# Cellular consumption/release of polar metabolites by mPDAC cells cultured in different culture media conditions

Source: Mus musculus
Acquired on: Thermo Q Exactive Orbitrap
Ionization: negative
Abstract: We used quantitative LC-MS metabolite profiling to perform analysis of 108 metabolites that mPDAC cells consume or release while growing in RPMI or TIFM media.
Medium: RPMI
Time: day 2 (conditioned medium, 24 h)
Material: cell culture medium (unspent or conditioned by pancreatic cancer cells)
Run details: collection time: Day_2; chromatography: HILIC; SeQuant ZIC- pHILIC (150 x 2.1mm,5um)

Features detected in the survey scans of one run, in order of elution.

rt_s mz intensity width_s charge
553 176.458 4.5e4 34 -
553 211.733 4.4e4 19 -
553 85.191 4.3e4 18 -
553 72.690 3.6e4 14 -
554 396.987 1.0e5 8 -
554 423.936 8.4e4 18 -
554 132.901 7.5e4 17 -
554 252.102 6.5e4 8 -
554 152.888 6.1e4 9 -
554 92.470 5.9e4 24 -
554 188.450 5.7e4 7 -
554 898.731 5.7e4 12 -
554 85.204 5.1e4 14 -
554 85.197 4.7e4 9 -
554 123.989 3.8e4 21 -
554 86.021 3.4e4 9 -
555 217.020 2.2e5 21 -
555 135.069 2.2e5 14 -
555 260.982 1.5e5 12 -
555 136.864 1.5e5 11 -
555 397.096 1.3e5 19 -
555 169.835 1.3e5 11 -
555 167.838 1.2e5 8 -
555 222.048 9.0e4 20 -
555 168.838 8.2e4 12 -
555 350.364 7.5e4 26 -
555 159.452 6.0e4 9 -
555 506.350 5.5e4 15 -
555 271.368 5.1e4 7 -
555 89.206 4.9e4 20 -
555 115.986 4.9e4 8 -
555 189.079 4.7e4 9 -
555 98.819 4.3e4 6 -
555 130.846 3.7e4 25 -
555 177.846 3.6e4 12 -
555 74.215 2.9e4 7 -
556 220.051 2.3e5 27 -
556 258.984 1.5e5 13 -
556 170.835 1.2e5 12 -
556 172.832 1.0e5 7 -
556 166.027 9.9e4 13 -
556 159.574 7.1e4 21 -
556 335.025 6.4e4 6 -
556 261.031 5.0e4 13 -
556 280.052 5.0e4 11 -
556 256.741 4.6e4 14 -
556 586.762 4.5e4 50 -
556 179.924 3.3e4 18 -
558 159.511 1.2e5 40 -
558 129.057 7.3e4 12 -
558 260.787 6.1e4 8 -
558 463.907 5.9e4 14 -
558 469.730 4.2e4 19 -
558 206.057 4.1e4 12 -
558 74.218 4.1e4 21 -
558 436.950 3.9e4 18 -
558 340.621 3.7e4 8 -
558 94.204 3.5e4 11 -
558 86.409 2.7e4 9 -
559 295.009 1.7e5 32 -
559 94.978 1.1e5 8 -
559 182.086 9.9e4 18 -
559 215.015 9.8e4 25 -
559 118.042 9.5e4 6 -
559 215.058 7.7e4 11 -
559 316.117 5.3e4 15 -
559 401.119 4.1e4 7 -
560 403.085 1.1e5 20 -
560 96.985 9.5e4 6 -
560 237.016 8.2e4 7 -
560 215.074 7.7e4 9 -
560 396.103 4.9e4 12 -
560 115.003 3.7e4 11 -
560 94.971 3.5e4 35 -
560 155.718 2.9e4 18 -
560 94.989 2.8e4 11 -
561 255.824 1.5e5 8 -
561 215.004 1.4e5 7 -
561 257.821 1.4e5 11 -
561 116.073 1.1e5 22 -
561 159.508 8.8e4 11 -
561 190.040 8.0e4 13 -
561 116.973 6.9e4 14 -
561 176.011 4.0e4 5 -
562 212.023 1.0e5 12 -
562 176.995 4.5e4 15 -
562 405.082 3.8e4 8 -
562 142.052 2.6e4 13 -
563 155.060 4.9e4 13 -
563 753.667 3.8e4 18 -
563 216.293 2.6e4 16 -
563 74.210 2.1e4 7 -
565 668.076 4.5e4 6 -
565 340.991 3.5e4 7 -
565 402.089 3.2e4 6 -
565 304.137 2.5e4 7 -
565 119.947 2.3e4 34 -
566 284.064 9.1e4 37 -
566 74.025 5.5e4 9 -
566 553.769 4.8e4 8 -
566 341.000 3.5e4 15 -
566 199.001 3.4e4 11 -
566 83.014 3.3e4 9 -
566 137.992 3.3e4 12 -
566 91.041 3.1e4 16 -
566 117.436 2.6e4 13 -
566 137.025 2.2e4 6 -
566 98.818 2.1e4 7 -
567 166.056 1.6e5 80 -
567 176.045 8.1e4 13 -
567 159.080 4.8e4 12 -
567 182.066 4.5e4 6 -
567 328.030 4.2e4 13 -
567 218.042 4.0e4 19 -
567 384.526 3.7e4 18 -
567 224.257 3.4e4 6 -
567 221.007 3.2e4 38 -
567 85.183 3.0e4 15 -
567 438.987 2.7e4 14 -
567 85.250 2.2e4 16 -
567 103.898 2.0e4 7 -
568 334.999 5.8e4 8 -
568 188.439 3.5e4 7 -
568 96.133 2.1e4 6 -
568 104.004 2.1e4 6 -
569 340.148 1.5e5 15 -
569 214.076 6.4e4 11 -
569 83.014 5.6e4 5 -
569 213.066 3.8e4 25 -
569 174.018 3.5e4 13 -
569 203.019 3.2e4 20 -
569 104.002 3.1e4 9 -
569 128.998 2.4e4 19 -
569 123.869 2.3e4 15 -
569 160.563 2.1e4 6 -
571 96.985 1.2e5 12 -
571 326.125 8.3e4 9 -
571 134.037 6.2e4 12 -
571 350.358 3.7e4 11 -
571 312.356 3.3e4 14 -
571 238.129 3.0e4 18 -
571 88.799 2.5e4 15 -
571 74.207 2.3e4 12 -
572 638.022 6.8e4 9 -
572 293.178 4.2e4 14 -
572 116.036 2.9e4 6 -
572 217.004 2.9e4 15 -
572 343.094 2.9e4 6 -
572 638.236 2.7e4 9 -
572 99.008 2.7e4 19 -
572 74.221 2.2e4 29 -
572 74.238 2.0e4 15 -
573 268.097 1.2e5 13 -
573 215.064 1.0e5 22 -
573 141.992 8.5e4 18 -
573 125.002 6.3e4 13 -
573 278.983 4.7e4 31 -
573 107.594 3.2e4 35 -
573 206.196 3.1e4 9 -
573 216.999 2.7e4 8 -
573 85.214 2.6e4 22 -
574 174.956 3.9e4 18 -
574 167.014 3.5e4 18 -
574 81.046 3.4e4 22 -
574 192.245 3.2e4 25 -
574 187.043 3.0e4 51 -
574 115.967 2.9e4 15 -
574 141.005 2.8e4 19 -
574 116.026 2.5e4 13 -
575 204.058 9.7e4 35 -
575 142.997 7.8e4 25 -
575 195.081 4.8e4 11 -
575 215.080 3.7e4 5 -
575 118.981 3.7e4 8 -
575 469.737 3.2e4 34 -
575 460.117 3.2e4 6 -
575 128.973 3.0e4 6 -
575 541.274 2.8e4 19 -
575 188.011 2.8e4 6 -
575 102.876 2.3e4 7 -
576 222.064 2.3e5 22 -
576 264.074 1.3e5 27 -
576 165.042 1.2e5 12 -
576 83.014 8.6e4 5 -
576 462.100 7.7e4 16 -
576 464.099 6.6e4 20 -
576 316.137 6.1e4 11 -
576 212.055 4.9e4 14 -
576 257.035 4.0e4 21 -
576 256.744 3.1e4 19 -
576 187.063 3.0e4 27 -
576 206.022 2.7e4 8 -
576 608.039 2.3e4 13 -
578 170.059 2.3e5 13 -
578 120.039 1.3e5 24 -
578 153.018 1.0e5 18 -
578 276.105 8.4e4 12 -
578 225.063 7.9e4 19 -
578 132.924 7.2e4 24 -
578 159.452 3.9e4 21 -
578 275.120 3.9e4 8 -
578 166.995 3.3e4 39 -
578 124.002 3.1e4 28 -
578 340.994 2.8e4 9 -
578 464.126 2.7e4 6 -
578 395.753 2.6e4 15 -
578 111.007 2.1e4 13 -
578 75.477 2.0e4 33 -
579 74.024 8.8e4 21 -
579 385.119 6.2e4 16 -
579 184.074 5.7e4 20 -
579 132.039 5.0e4 22 -
579 97.030 4.3e4 13 -
579 168.838 4.2e4 8 -
579 469.117 4.0e4 8 -
579 569.155 3.7e4 11 -
579 471.082 3.3e4 13 -
579 506.352 2.6e4 26 -
579 115.603 2.6e4 46 -
579 240.074 2.5e4 8 -
580 463.097 2.3e5 21 -
580 381.104 2.1e5 14 -
580 123.049 1.7e5 26 -
580 125.025 1.7e5 25 -
580 201.040 1.7e5 24 -
580 87.046 5.2e4 37 -
580 206.057 4.8e4 13 -
580 321.083 4.7e4 20 -
580 261.061 4.2e4 14 -
580 362.011 4.0e4 16 -
580 99.009 3.9e4 24 -
580 128.692 3.1e4 28 -
580 232.926 2.6e4 9 -
580 155.718 2.5e4 8 -
581 96.985 1.2e5 96 -
581 239.025 1.1e5 18 -
581 194.047 1.0e5 13 -
581 115.041 8.1e4 52 -
581 205.037 5.7e4 37 -
581 96.967 5.3e4 6 -
581 299.100 4.3e4 6 -
581 211.074 3.2e4 15 -
581 107.036 3.0e4 21 -
581 157.125 2.7e4 9 -
581 121.235 2.2e4 22 -
582 95.015 2.2e5 22 -
582 546.176 1.7e5 18 -
582 127.052 1.1e5 6 -
582 245.030 6.1e4 25 -
582 289.052 4.7e4 13 -
582 121.040 4.5e4 8 -
582 277.035 4.3e4 19 -
582 199.001 3.5e4 26 -
582 173.090 3.4e4 22 -
584 553.192 1.3e5 13 -
584 149.056 1.2e5 22 -
584 282.067 1.1e5 19 -
584 73.030 7.3e4 19 -
584 136.053 6.5e4 38 -
584 248.074 5.5e4 32 -
584 294.400 4.7e4 37 -
584 94.993 3.3e4 9 -
584 221.014 3.1e4 12 -
584 384.522 2.9e4 14 -
584 104.413 2.9e4 28 -
584 158.588 2.7e4 41 -
584 201.636 2.3e4 7 -
584 74.228 2.2e4 13 -
585 105.039 1.8e5 28 -
585 445.086 9.9e4 20 -
585 179.066 8.3e4 13 -
585 360.013 7.8e4 19 -
585 417.191 6.7e4 12 -
585 249.049 5.2e4 6 -
585 89.028 4.7e4 8 -
585 89.044 4.2e4 22 -
585 99.046 3.5e4 16 -
585 105.003 3.4e4 8 -
585 98.808 3.3e4 14 -
585 136.086 3.0e4 31 -
585 284.034 2.9e4 15 -
585 227.528 2.5e4 15 -
585 105.986 1.9e4 14 -
586 102.029 1.3e5 26 -
586 356.092 1.2e5 13 -
586 227.067 7.6e4 9 -
586 335.097 7.2e4 8 -
586 203.022 6.9e4 6 -
586 334.999 6.1e4 7 -
586 523.373 4.9e4 34 -
586 159.571 4.7e4 27 -
586 166.063 4.7e4 12 -
586 140.073 4.5e4 25 -
586 207.038 3.4e4 6 -
586 86.021 2.8e4 20 -
586 133.802 2.7e4 16 -
586 97.989 2.3e4 27 -
586 287.173 2.3e4 8 -
586 116.036 2.3e4 12 -
586 160.563 2.2e4 8 -
586 102.876 2.1e4 13 -
587 347.110 1.3e5 9 -
587 75.009 1.2e5 18 -
587 372.132 1.0e5 14 -
587 423.981 7.7e4 8 -
587 172.062 5.6e4 18 -
587 239.067 5.4e4 8 -
587 535.159 5.1e4 8 -
587 486.184 4.5e4 7 -
587 159.453 4.3e4 18 -
587 403.105 4.2e4 11 -
587 159.573 3.4e4 7 -
587 179.925 2.6e4 11 -
587 88.799 2.5e4 15 -
587 554.163 2.4e4 8 -
587 97.521 2.3e4 25 -
587 81.197 2.2e4 12 -
588 481.167 8.3e4 11 -
588 181.040 7.6e4 9 -
588 229.046 7.0e4 16 -
588 336.165 6.4e4 11 -
588 555.159 5.2e4 18 -
588 312.355 2.9e4 25 -
588 98.810 2.9e4 13 -
588 141.648 2.7e4 15 -
588 78.090 2.5e4 8 -
588 72.690 2.4e4 26 -
588 82.637 2.2e4 9 -
588 74.223 2.0e4 12 -
589 167.045 2.1e5 18 -
589 132.069 1.7e5 13 -
589 318.132 1.5e5 12 -
589 144.039 9.2e4 7 -
589 463.116 5.8e4 14 -
589 329.141 4.3e4 9 -
589 385.055 3.9e4 20 -
589 248.417 3.8e4 6 -
589 340.948 3.6e4 9 -
589 167.017 3.3e4 15 -
589 350.359 3.2e4 18 -
589 206.209 3.1e4 13 -
589 264.924 2.8e4 7 -
589 152.924 2.7e4 9 -
589 261.013 2.7e4 12 -
589 183.037 2.7e4 12 -
589 98.812 2.6e4 9 -
591 175.026 6.4e4 12 -
591 109.042 6.2e4 8 -
591 151.077 5.5e4 12 -
591 662.393 4.5e4 20 -
591 92.471 3.9e4 47 -
591 189.078 3.4e4 46 -
591 753.672 3.1e4 8 -
591 97.521 3.1e4 14 -
592 146.060 2.4e5 13 -
592 149.076 2.0e5 13 -
592 127.016 1.5e5 15 -
592 296.150 8.9e4 9 -
592 138.971 8.5e4 126 -
592 152.084 4.5e4 11 -
592 495.127 3.7e4 7 -
592 256.742 3.3e4 8 -
592 184.971 2.4e4 8 -
593 145.068 2.0e5 13 -
593 127.007 1.6e5 9 -
593 683.180 1.6e5 13 -
593 121.030 1.5e5 14 -
593 178.073 1.4e5 26 -
593 115.004 1.1e5 15 -
593 195.052 1.1e5 14 -
593 145.071 1.1e5 12 -
593 300.081 5.3e4 11 -
593 306.073 3.6e4 15 -
593 145.076 3.5e4 6 -
593 250.850 3.4e4 26 -
593 167.255 3.3e4 7 -
594 201.073 4.8e4 11 -
594 289.066 4.5e4 11 -
594 299.100 3.8e4 21 -
594 142.052 3.4e4 45 -
594 91.031 2.3e4 7 -
595 126.015 8.2e4 15 -
595 445.066 7.6e4 13 -
595 279.009 4.9e4 15 -
595 335.025 3.9e4 7 -
595 489.029 3.6e4 12 -
595 340.999 3.1e4 7 -
595 112.132 2.7e4 5 -
595 586.762 2.7e4 15 -
595 256.745 2.0e4 15 -
596 79.958 1.6e5 18 -
596 293.101 1.6e5 14 -
596 313.097 1.2e5 18 -
596 278.099 1.0e5 9 -
596 309.073 8.0e4 21 -
596 145.080 7.0e4 6 -
596 424.016 6.0e4 6 -
596 405.033 5.7e4 13 -
596 94.972 5.3e4 15 -
596 421.121 4.3e4 7 -
